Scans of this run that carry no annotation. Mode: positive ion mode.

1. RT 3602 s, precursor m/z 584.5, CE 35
m/z 370.8(78)  371.9(5)  566.7(100)  567.7(5)

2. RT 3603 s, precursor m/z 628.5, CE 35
m/z 414.8(94)  610.7(100)  628.7(7)

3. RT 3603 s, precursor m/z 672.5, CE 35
m/z 458.8(100)  459.9(6)  654.1(10)  654.7(86)  655.9(5)  672.9(4)

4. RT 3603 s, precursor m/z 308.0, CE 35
m/z 272.7(6)  289.7(100)  290.8(13)  299.3(60)

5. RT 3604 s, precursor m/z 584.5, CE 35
m/z 370.8(89)  371.8(5)  566.1(12)  566.7(100)  567.7(7)  584.8(8)

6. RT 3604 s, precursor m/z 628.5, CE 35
m/z 414.9(87)  610.7(100)  611.9(4)  628.8(7)

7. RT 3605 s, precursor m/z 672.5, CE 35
m/z 458.8(100)  459.8(9)  654.7(98)  655.9(11)

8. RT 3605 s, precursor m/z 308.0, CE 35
m/z 96.9(10)  266.8(29)  287.4(22)  288.7(14)  290.0(69)  298.4(100)

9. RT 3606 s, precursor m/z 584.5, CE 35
m/z 370.8(85)  566.7(100)  567.8(4)

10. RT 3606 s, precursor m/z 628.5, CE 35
m/z 414.8(88)  415.9(9)  610.7(100)  611.8(7)

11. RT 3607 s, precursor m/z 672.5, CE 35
m/z 458.8(100)  459.8(7)  654.7(91)  655.9(6)

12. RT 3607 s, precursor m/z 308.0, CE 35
m/z 265.8(10)  289.8(100)  290.7(76)

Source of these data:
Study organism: Solanum lycopersicum
MS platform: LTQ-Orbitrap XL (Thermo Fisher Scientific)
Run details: dev stage: stage 4 fruit; ecotype: Micro-Tom; tissue: fruit; cultivar: Micro-Tom; organism: Solanum lycopersicum
Data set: Comparison of tomato fruit metabolites among fruit maturation
Repository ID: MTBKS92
